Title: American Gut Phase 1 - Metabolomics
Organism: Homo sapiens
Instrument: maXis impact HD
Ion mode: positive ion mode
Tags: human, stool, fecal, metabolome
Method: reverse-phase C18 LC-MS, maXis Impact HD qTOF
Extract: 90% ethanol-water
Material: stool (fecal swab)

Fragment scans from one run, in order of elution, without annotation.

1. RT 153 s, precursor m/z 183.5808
<10%: [181.0481	172.9014	159.9675	155.9736	154.0701	145.0162	141.9585	127.0091	119.0095	100.9951	97.9715	95.0286]
10-30%: [148.0619	126.0456	117.0399]
>30%: [163.0292	161.0667	139.0537]

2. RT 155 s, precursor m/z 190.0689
<10%: [171.1057	167.0654	163.0287	162.0666	153.0929	148.0574	139.9848	135.0876	134.0214	133.0199	130.0924	129.0907	126.0462	86.9748]
10-30%: [168.0532	161.0651	139.0522]
>30%: [190.0690]

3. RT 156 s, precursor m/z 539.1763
<10%: [537.2719	537.2094	536.2300	437.2364	428.4650	422.1600	362.9763	359.1850	308.0872	300.9831	219.0715	182.0602	159.1079	147.0769	143.1182	128.1058]
10-30%: [419.2244]
>30%: [539.1747]

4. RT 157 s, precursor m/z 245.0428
<10%: [227.0291	220.9866	199.0910	184.0805	166.0720	159.0449	132.1052	116.0720]
10-30%: [228.0890	86.0988]
>30%: [245.0426	227.0861]

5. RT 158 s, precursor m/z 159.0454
<10%: [135.9467	132.0531	130.9997	128.9501	128.1363	106.9946]
10-30%: [103.0566]
>30%: [159.0457	131.0505]

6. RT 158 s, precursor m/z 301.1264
<10%: [299.0923	282.0855	269.1313	231.1647	202.0738	185.1279	171.1180	169.0725	157.1348	143.0984	131.0860	130.0867	126.1245	117.0748	89.0639	83.0535	81.0363]
>30%: [301.1255]

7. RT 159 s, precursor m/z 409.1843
<10%: [405.7856	398.6755	393.8321	389.1969	365.1436	325.1406	298.0594	278.1267	274.3391	239.0989	189.0925	189.0517	184.0465	181.0897	141.9955	119.0539]
>30%: [409.1843	407.1935]

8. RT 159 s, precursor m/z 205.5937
<10%: [184.0810	181.0376	174.0734	160.0461	152.0624	148.0607	139.0555	137.0159	131.0506	126.0440	119.0043	117.0402]
10-30%: [189.0457	163.0303	145.0183]
>30%: [183.0798	161.0662	159.0459]

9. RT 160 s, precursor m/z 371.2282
<10%: [327.2020	283.1756	265.1655	239.1496	178.1165	134.0910]
10-30%: [221.1395]
>30%: [371.2280	177.1133	133.0874	89.0618]

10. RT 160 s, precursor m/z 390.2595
<10%: [373.2342	327.2022	283.1766	221.1395	205.0922]
10-30%: [388.2559	372.2318	177.1136]
>30%: [371.2283	133.0875	89.0618]

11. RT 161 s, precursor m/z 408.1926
<10%: [350.1859]
>30%: [408.1923	349.1845]

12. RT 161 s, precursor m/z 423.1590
<10%: [406.1932	400.6766	392.0999	381.1169	365.1682	363.1652	321.1222	320.7519	277.0967	258.8388	251.0818	248.1021	234.0690	233.0744	207.0558	81.0387]
10-30%: [421.1678]
>30%: [423.1580]

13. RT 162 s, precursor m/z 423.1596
<10%: [364.1725	305.1550]
10-30%: [363.1688]
>30%: [423.1602	421.1684]

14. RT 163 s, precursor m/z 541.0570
<10%: [273.0307	108.0439]
10-30%: [272.0324]
>30%: [271.0327	156.0125]

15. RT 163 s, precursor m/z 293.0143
<10%: [291.1744	240.0617	239.1637	238.1432	231.0631	220.0622	217.1673	208.9823	202.0982	186.0917	177.0228	165.0881	163.1175	156.0190	134.0986	86.0924]
10-30%: [152.1119]
>30%: [293.0148]

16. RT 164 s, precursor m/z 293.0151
<10%: [270.9903	268.1454	260.1457	249.1531	248.1343	224.0721	213.0999	199.9582	187.1214	167.0349	160.0796	147.0471	133.0639	131.0722	123.0416	117.0626	115.0395]
>30%: [293.0143]

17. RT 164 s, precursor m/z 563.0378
<10%: [551.6660	506.2174	479.7246	359.6839	321.2641	304.1004	303.1046	295.0079	293.1750	263.0949	245.0869	241.0952	185.9371	89.0611]
10-30%: [549.2692	481.2610	294.0194]
>30%: [293.0148]

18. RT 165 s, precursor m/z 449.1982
<10%: [397.1537	240.1080	191.0923	85.0653]
10-30%: [447.2604	446.2555	430.1572	427.6963	412.2285	411.2146	341.9067	294.0756	291.1316	270.1039	263.1426	159.0854	89.0626]
>30%: [449.2004]

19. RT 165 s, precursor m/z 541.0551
<10%: [539.1845	538.2693	523.2393	379.1107	369.6544	293.0215	273.0223	272.0355	268.8608	215.1410	206.0886	185.1702	130.0539	111.0455]
10-30%: [539.2276	158.0070]
>30%: [271.0312	156.0143]

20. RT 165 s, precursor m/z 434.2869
<10%: [417.2601	221.1393]
10-30%: [416.2581	177.1133]
>30%: [432.2810	415.2541	133.0871	89.0618]

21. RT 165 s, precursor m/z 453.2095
<10%: [436.2314	427.1444	417.2711	388.9488	375.6781	310.1636	265.1121	227.1150	212.0759	124.0869	123.0573]
10-30%: [451.2145]
>30%: [453.2088]

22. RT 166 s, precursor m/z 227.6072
<10%: [225.0666	206.0899	182.9781	181.0395	174.0726	143.0011	133.0525	119.9788]
10-30%: [196.0859	163.0296	152.0605	145.0183]
>30%: [207.0559	205.0921	189.0468	183.0795	161.0668	139.0526]

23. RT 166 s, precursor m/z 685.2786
<10%: [476.0453	437.2323	156.0126]
10-30%: [416.2566	271.0332	177.1140	133.0858	89.0623]
>30%: [415.2529]

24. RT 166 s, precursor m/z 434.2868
<10%: [417.2585	371.2288	327.2027	265.1650	227.1060	221.1390]
10-30%: [416.2583	177.1134]
>30%: [432.2809	415.2541	133.0874	89.0619]

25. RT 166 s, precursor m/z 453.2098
<10%: [394.2153]
10-30%: [393.2098]
>30%: [453.2119	451.2148]

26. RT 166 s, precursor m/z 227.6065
<10%: [225.0690	196.0879	174.0711	171.0269	152.0609	148.0587	143.0014	124.9933	100.9928]
10-30%: [189.0448	163.0283	161.0667	145.0175	139.0516	126.0450]
>30%: [207.0542	205.0931	183.0797]

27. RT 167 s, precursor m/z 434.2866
<10%: [417.2575	371.2297	327.2034	221.1399]
10-30%: [416.2577	177.1135]
>30%: [432.2808	415.2543	133.0874	89.0618]

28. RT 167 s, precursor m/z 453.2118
10-30%: [453.2129	393.2115]
>30%: [451.2152]

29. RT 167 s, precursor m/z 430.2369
<10%: [371.2272	265.1656	221.1391	103.0408]
10-30%: [416.2572	177.1129]
>30%: [415.2537	133.0874	89.0618]

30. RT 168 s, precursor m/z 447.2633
<10%: [447.2631	431.2489	411.2224	383.2248	279.1443	235.1219	191.0935	175.0988	147.0664	131.0721	87.0462]
10-30%: [430.2366	393.2105	177.1134	133.0870	89.0617]
>30%: [429.2335	103.0409]

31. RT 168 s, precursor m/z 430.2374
<10%: [265.1647	221.1391	147.0668	87.0463]
10-30%: [416.2580	177.1142	103.0409]
>30%: [415.2543	133.0872	89.0618]

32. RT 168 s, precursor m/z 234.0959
<10%: [225.0747	217.0908	214.0525	206.0955	203.0490	190.0663	173.1370	159.0492	154.0790	152.0619	138.0350	125.0608	117.0404	115.0091]
10-30%: [205.0974	183.0833	161.0694]
>30%: [234.0961]

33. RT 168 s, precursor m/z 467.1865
<10%: [408.1889	408.1474	349.1809]
10-30%: [407.1929	245.0276]
>30%: [467.1897	465.1955]

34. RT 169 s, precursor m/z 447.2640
<10%: [411.2118	385.2096	383.2301	235.1131	221.1454	175.0945	147.0689	131.0728	87.0457]
10-30%: [447.2632	430.2370	393.2127	191.0928	177.1114	89.0621]
>30%: [429.2340	133.0886	103.0416]

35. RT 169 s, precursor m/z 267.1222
<10%: [257.1251	223.1883	220.1327	210.1139	208.8965	194.9425	185.1710	177.0229	159.0789	135.1176	134.0638	130.0701	127.0752	123.0823	121.0835	112.9733	107.0852]
>30%: [267.1186]

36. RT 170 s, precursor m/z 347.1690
<10%: [345.1590	323.0499	313.1811	303.1343	246.1618	200.1261	184.0976	133.0853	126.0687	98.0974]
10-30%: [294.9157	229.1962	215.1435	214.1269	195.0705	142.0618	116.0666]
>30%: [347.1664]

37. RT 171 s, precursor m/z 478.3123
<10%: [461.2859	415.2532	265.1658	221.1390]
10-30%: [460.2837	177.1134]
>30%: [476.3065	459.2805	133.0874	89.0617]

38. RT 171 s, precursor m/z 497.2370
<10%: [494.2655	472.2253	412.2025	400.1468	305.1732	298.1155	272.0847	267.1135	267.0698	240.1001	217.0654	170.1268	156.0834	136.0364	135.1191	85.0285]
10-30%: [495.2436]
>30%: [497.2358]

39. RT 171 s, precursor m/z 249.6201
<10%: [245.0078	234.0712	218.1009	206.0928	187.0282	174.0716]
10-30%: [196.0878	189.0443	163.0282	161.0636	139.0526]
>30%: [233.0702	227.1057	207.0551	205.0923	183.0797	145.0187]

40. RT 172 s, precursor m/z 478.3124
<10%: [461.2852	415.2550	265.1651	249.1183	221.1391]
10-30%: [460.2848	177.1134]
>30%: [476.3068	459.2805	133.0873	89.0619]

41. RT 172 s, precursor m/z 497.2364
<10%: [437.2412]
>30%: [497.2363	495.2411]

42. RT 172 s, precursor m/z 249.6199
<10%: [215.0686	196.0852	174.0694	152.0628	139.0525	100.9928]
10-30%: [207.0554	189.0470	183.0800	163.0295	161.0667	145.0189]
>30%: [233.0716	227.1057	205.0913]

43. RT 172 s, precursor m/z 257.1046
<10%: [248.0405	236.0890	235.0955	231.0297	227.0890	222.0199	205.0852	161.0497	146.0537]
10-30%: [205.0191	204.0725	179.0027	159.0481	147.0394]
>30%: [257.1046	182.0602	160.0471	138.0353]

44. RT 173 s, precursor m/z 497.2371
10-30%: [497.2392	437.2357]
>30%: [495.2415]

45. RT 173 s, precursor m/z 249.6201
<10%: [205.0330	203.0594	196.0900	195.1452	174.0731	143.0890	139.0500	124.9920	100.9901]
10-30%: [233.0690	205.0924	189.0416	163.0297	161.0655	145.0184]
>30%: [227.1067	207.0547	183.0789]

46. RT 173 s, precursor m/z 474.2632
<10%: [265.1655	221.1382	103.0410]
10-30%: [460.2835	177.1129]
>30%: [459.2802	133.0874	89.0618]

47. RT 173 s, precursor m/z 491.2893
<10%: [475.2671	455.2437	427.2519	279.1402	265.1638	235.1184	221.1409	191.0914	147.0677	87.0462]
10-30%: [491.2867	474.2637	437.2395	177.1132	133.0875	89.0620]
>30%: [473.2599	103.0408]

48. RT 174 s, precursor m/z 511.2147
<10%: [509.1487	500.7063	475.1393	474.2961	451.2141	365.1529	340.2047	295.1371	281.0928	268.1379	214.1586	213.1315	207.0566	201.0043	173.0788	164.1390]
>30%: [511.2148	509.2204]

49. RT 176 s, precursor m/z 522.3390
<10%: [522.3396	505.3121	309.1911	265.1647	221.1396]
10-30%: [504.3103	177.1131]
>30%: [520.3334	503.3074	133.0876	89.0619]

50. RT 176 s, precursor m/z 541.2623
<10%: [509.7917	502.0936	491.3781	444.2408	346.1753	279.1119	272.1258	271.1378	253.1339	251.0807	247.2528	237.0787	190.0766	189.0475	182.0844	155.1108]
10-30%: [539.2690]
>30%: [541.2625]

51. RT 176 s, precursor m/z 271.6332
<10%: [240.1124	225.0705	184.0853	174.0764	152.0638]
10-30%: [218.0996	205.0943	196.0890	183.0786	163.0292	161.0654]
>30%: [251.0802	249.1189	233.0691	227.1051	207.0554	189.0451	145.0195]

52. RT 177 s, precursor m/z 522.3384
<10%: [522.3380	505.3113	309.1908	271.1298	265.1649	221.1398]
10-30%: [504.3100	177.1134]
>30%: [520.3334	503.3067	133.0873	89.0618]

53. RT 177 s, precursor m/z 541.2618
<10%: [481.2561]
>30%: [541.2622	539.2676]

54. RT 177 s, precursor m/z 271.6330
<10%: [187.0282	89.0615]
10-30%: [251.0821	250.1220	240.1150	218.0966	205.0903	196.0871	183.0787	174.0740	163.0305	145.0177]
>30%: [249.1191	233.0694	227.1059	207.0549	189.0446	161.0652]

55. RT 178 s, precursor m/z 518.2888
<10%: [265.1666	221.1392	103.0411	87.0463]
10-30%: [504.3091	177.1130]
>30%: [503.3066	133.0874	89.0618]

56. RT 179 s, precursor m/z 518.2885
<10%: [459.2788	309.1895	265.1657	221.1397	103.0409	87.0468]
10-30%: [504.3112	177.1132]
>30%: [503.3061	133.0873	89.0616]

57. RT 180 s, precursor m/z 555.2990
<10%: [496.2370]
10-30%: [495.2411]
>30%: [555.2982	553.2480]

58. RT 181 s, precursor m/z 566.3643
<10%: [566.3643	549.3376	221.1401]
10-30%: [548.3353	177.1129]
>30%: [564.3589	547.3325	133.0873	89.0619]

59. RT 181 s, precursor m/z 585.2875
<10%: [583.2297	568.2872	567.3019	513.8254	427.1545	337.1009	314.8766	293.1497	280.9765	280.1455	275.1018	235.0952	227.0992	205.1289	173.0682	155.0723]
10-30%: [583.2922]
>30%: [585.2886]

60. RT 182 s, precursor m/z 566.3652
<10%: [566.3647	549.3378	265.1649	221.1390]
10-30%: [548.3355	177.1136	133.0872	89.0618]
>30%: [564.3593	547.3329]
